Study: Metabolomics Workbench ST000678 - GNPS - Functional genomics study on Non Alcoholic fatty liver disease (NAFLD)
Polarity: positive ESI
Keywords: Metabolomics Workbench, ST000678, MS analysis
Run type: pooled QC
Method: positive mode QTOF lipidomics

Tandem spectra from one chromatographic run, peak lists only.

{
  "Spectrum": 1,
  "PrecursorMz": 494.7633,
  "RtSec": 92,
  "peak_mz": [102.1296,184.0771,440.3557,459.3565,476.3774,477.3837,477.4022,478.3407],
  "I": [1605,9157,10000,8510,1733,1735,6940,8438]
}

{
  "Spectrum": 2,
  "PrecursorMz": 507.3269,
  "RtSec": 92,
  "peak_mz": [104.1067,184.0725,313.2732,459.2464,462.2762,478.3206,496.3372,507.3283],
  "I": [851,1469,485,2715,613,1409,10000,9937]
}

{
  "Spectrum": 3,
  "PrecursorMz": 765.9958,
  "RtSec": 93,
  "peak_mz": [459.2480,518.3201,765.9870],
  "I": [2120,10000,2386]
}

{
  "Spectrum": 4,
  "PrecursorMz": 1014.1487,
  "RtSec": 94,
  "peak_mz": [459.2480,460.2476,518.3211,519.3227,1014.1596],
  "I": [2179,638,10000,3390,8323]
}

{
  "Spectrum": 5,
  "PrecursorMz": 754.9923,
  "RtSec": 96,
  "peak_mz": [184.0733,459.2507,478.3321,496.3398,518.3198,754.9926],
  "I": [543,1582,675,6494,10000,4368]
}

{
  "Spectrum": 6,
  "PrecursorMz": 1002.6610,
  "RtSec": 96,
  "peak_mz": [496.3423,518.3219,534.2952,991.6755,992.6652,1002.6611],
  "I": [914,483,283,3564,151,10000]
}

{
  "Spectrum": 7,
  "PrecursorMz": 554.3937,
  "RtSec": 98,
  "peak_mz": [184.0729,478.3291,496.3405,554.3940],
  "I": [1137,743,10000,1350]
}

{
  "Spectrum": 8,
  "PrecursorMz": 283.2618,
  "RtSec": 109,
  "peak_mz": [69.0713,84.0840,102.9644,114.9645,135.1143,137.1307,149.1311,199.1422,201.1963,247.2442,251.2000,253.1626,265.1852,283.2596],
  "I": [1431,2368,1165,1845,1000,1344,3327,1215,1425,2256,4775,913,1401,10000]
}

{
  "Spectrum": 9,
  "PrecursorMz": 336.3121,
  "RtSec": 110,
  "peak_mz": [89.0607,133.0854,151.0950,319.2870,336.3160],
  "I": [2058,849,10000,5640,5430]
}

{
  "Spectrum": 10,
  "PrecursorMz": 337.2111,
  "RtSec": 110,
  "peak_mz": [59.0622,89.0603,151.0965,152.0998,279.1020,305.2414,320.2900,337.2102],
  "I": [10000,926,4119,1847,403,421,3506,7881]
}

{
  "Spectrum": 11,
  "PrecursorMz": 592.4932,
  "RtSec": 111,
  "peak_mz": [215.1754,277.2198,279.2312,433.3369,461.3750,463.3918,532.3340,532.3510,539.4441,557.4634,574.4050,575.4568,575.4919,592.4847],
  "I": [474,1872,6595,588,477,956,2241,1230,656,10000,677,1051,1100,4975]
}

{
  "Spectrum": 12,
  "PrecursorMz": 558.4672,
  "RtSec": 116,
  "peak_mz": [189.1609,207.1754,225.1842,245.2270,263.2375,281.2494,299.2573,317.2705,499.2773,505.4092,505.4305,523.4336,541.4434,558.4673],
  "I": [826,1288,1226,1002,2086,10000,2742,6460,707,504,1292,4734,4377,6650]
}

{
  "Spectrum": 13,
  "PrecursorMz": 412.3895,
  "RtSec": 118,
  "peak_mz": [59.0623,334.3160,359.2953,377.2978,395.3222,395.3669,412.3860],
  "I": [3196,451,468,360,1105,982,10000]
}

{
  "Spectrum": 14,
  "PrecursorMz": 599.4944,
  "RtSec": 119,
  "peak_mz": [59.0620,219.1754,297.2509,319.1952,364.1924,470.2189,511.3520,512.3510,526.2814,526.3079,539.3666,599.4888],
  "I": [560,774,387,6885,303,1628,568,389,1104,801,307,10000]
}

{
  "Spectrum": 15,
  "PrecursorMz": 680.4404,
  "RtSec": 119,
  "peak_mz": [104.1062,184.0744,262.0889,532.3422,540.3199,548.3046,551.3319,591.1873,600.4806,607.3869,621.3997,622.4016,663.4434,680.4421],
  "I": [297,493,515,294,3171,596,498,310,260,643,317,934,625,10000]
}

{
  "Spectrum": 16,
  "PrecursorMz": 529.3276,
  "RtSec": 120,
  "peak_mz": [104.1072,162.9609,327.2893,329.2103,330.2171,445.2061,470.2629,470.2817,492.2738,492.3512,494.3917,499.8050,512.4041,529.3300],
  "I": [631,168,222,676,445,332,493,266,466,1173,428,157,238,10000]
}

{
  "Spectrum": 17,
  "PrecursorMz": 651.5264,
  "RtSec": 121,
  "peak_mz": [59.0628,163.1059,184.0755,373.2414,412.2821,413.1897,510.3508,510.3730,533.3438,591.2827,595.2354,595.2571,595.2766,651.5318],
  "I": [562,82,271,83,65,87,72,81,74,130,183,226,87,10000]
}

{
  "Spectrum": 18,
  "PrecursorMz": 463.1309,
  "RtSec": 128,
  "peak_mz": [149.0434,167.0547,207.0327,223.0626,265.0190,266.9956,281.0512,297.0824,341.0162,355.0717,371.0991,429.0875,445.1292,463.1340],
  "I": [1342,828,3708,6826,579,1128,10000,4915,783,3049,3613,879,1262,901]
}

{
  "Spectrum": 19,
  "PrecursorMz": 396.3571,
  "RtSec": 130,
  "peak_mz": [89.0596,133.0886,134.0878,135.0900,195.1263,196.1244,197.1280,287.2393,295.1915,355.2134,378.3378,379.3276,396.3557],
  "I": [1273,638,767,593,4226,3779,3940,577,3560,1283,1986,10000,6074]
}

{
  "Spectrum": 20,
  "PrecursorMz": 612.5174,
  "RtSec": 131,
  "peak_mz": [279.2321,375.3596,391.3504,405.3713,435.3484,525.3748,541.4562,559.4711,577.4868,595.4918,612.5172],
  "I": [851,709,1049,666,1260,442,460,3970,10000,7861,2200]
}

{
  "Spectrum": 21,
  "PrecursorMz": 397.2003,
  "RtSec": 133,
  "peak_mz": [107.0857,119.0841,263.1255,295.1940,295.2071,296.2003,315.1609,337.2271,343.3045,355.2560,356.2136,356.2472,380.3516,397.2003],
  "I": [501,3230,969,2512,573,10000,1237,1613,449,457,2017,457,1654,6245]
}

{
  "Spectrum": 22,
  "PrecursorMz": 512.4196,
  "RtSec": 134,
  "peak_mz": [104.1076,184.0716,215.1631,237.1870,327.2018,441.3747,453.1870,456.1378,459.3659,459.3902,477.3845,495.3965,495.4268,512.4201],
  "I": [1286,1479,1381,916,2869,2276,2109,1481,1851,2625,5446,6605,1828,10000]
}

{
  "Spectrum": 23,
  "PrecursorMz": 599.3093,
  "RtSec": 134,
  "peak_mz": [59.0609,69.0460,119.0835,303.2482,321.2471,460.2209,470.2360,531.2805,539.2780,539.2977,539.3337,581.4470,582.2532],
  "I": [1667,794,1429,1330,1711,410,6419,10000,3325,887,1775,1382,4542]
}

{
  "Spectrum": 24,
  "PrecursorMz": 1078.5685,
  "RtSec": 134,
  "peak_mz": [397.2033,531.2748,546.3541,547.3588,548.3034,548.3630,1078.5565],
  "I": [1040,10000,5566,7134,3955,2954,4155]
}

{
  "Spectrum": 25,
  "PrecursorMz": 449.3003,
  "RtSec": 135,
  "peak_mz": [59.0636,279.2255,319.2655,355.2792,389.1983,389.2574,393.0952,403.3557,408.2660,413.3271,413.3442,431.3593,432.2135,449.2948],
  "I": [6293,791,3807,7713,2335,1401,939,1902,957,1444,5777,9099,1477,10000]
}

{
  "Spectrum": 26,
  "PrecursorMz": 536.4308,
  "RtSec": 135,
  "peak_mz": [104.1056,184.0721,261.1836,279.2262,281.0433,403.3708,405.3670,465.3712,483.3904,501.3971,518.3646,518.3844,519.4026,534.6630],
  "I": [1291,3455,451,1574,877,630,772,1548,2224,5791,794,477,10000,807]
}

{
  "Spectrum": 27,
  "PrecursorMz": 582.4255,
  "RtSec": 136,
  "peak_mz": [184.0732,506.3618,524.3721,582.4225],
  "I": [1080,542,10000,1635]
}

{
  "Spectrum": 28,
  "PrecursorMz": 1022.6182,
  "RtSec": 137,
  "peak_mz": [492.3480,524.3627,546.3560,547.3607,548.3730,1022.6224],
  "I": [10000,1255,3020,1691,543,2455]
}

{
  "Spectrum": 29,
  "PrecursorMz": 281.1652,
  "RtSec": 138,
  "peak_mz": [149.0226,150.0258,151.0279,206.0921,207.0909,281.1625],
  "I": [6172,8950,10000,1354,2185,2671]
}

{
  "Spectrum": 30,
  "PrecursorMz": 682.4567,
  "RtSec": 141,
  "peak_mz": [104.1072,459.2312,554.3383,562.3264,605.1805,622.3388,682.4553],
  "I": [556,495,6099,467,484,10000,1929]
}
